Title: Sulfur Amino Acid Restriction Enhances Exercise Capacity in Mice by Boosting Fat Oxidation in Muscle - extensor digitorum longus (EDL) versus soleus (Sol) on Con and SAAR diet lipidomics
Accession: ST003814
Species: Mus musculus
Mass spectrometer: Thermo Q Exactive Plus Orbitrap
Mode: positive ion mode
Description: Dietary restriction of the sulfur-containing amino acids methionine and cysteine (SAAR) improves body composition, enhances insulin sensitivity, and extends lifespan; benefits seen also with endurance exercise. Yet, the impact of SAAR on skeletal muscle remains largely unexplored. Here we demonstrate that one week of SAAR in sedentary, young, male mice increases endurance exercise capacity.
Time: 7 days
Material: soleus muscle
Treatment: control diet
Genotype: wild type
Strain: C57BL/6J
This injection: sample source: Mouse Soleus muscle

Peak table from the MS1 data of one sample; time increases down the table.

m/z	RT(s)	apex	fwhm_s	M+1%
897.922	1189	4.2e5	10	-
864.782	1189	2.1e5	7	-
822.000	1189	2.1e5	8	-
805.725	1189	2.0e5	8	-
506.332	1189	1.4e5	47	-
864.801	1190	4.7e5	11	62
936.821	1190	1.9e5	6	66
546.363	1190	1.5e5	8	-
776.856	1192	4.1e5	20	-
973.802	1192	3.8e5	22	-
634.451	1192	1.4e5	15	-
992.862	1193	3.8e5	15	-
927.739	1193	2.8e5	10	-
959.845	1193	2.1e5	7	-
947.909	1193	1.8e5	7	-
714.638	1193	1.7e5	6	-
756.697	1193	1.6e5	10	-
458.347	1193	1.5e5	22	-
538.358	1193	1.5e5	25	-
518.368	1193	1.4e5	22	-
689.982	1193	1.3e5	10	-
744.680	1193	1.3e5	10	-
614.483	1193	1.2e5	6	-
920.826	1195	6.2e5	11	63
847.976	1195	5.2e5	8	57
962.837	1195	4.6e5	8	56
890.795	1195	4.5e5	10	-
831.743	1195	3.7e5	7	-
869.698	1195	1.9e5	7	-
781.692	1195	1.4e5	14	-
452.393	1195	1.4e5	28	-
418.279	1195	1.3e5	95	-
904.794	1196	4.0e5	6	67
778.589	1196	3.0e5	79	-
936.799	1196	2.9e5	8	-
976.852	1196	2.3e5	10	62
547.287	1196	1.7e5	13	-
494.331	1196	1.5e5	22	-
550.628	1196	1.3e5	8	-
806.568	1197	5.9e5	6	-
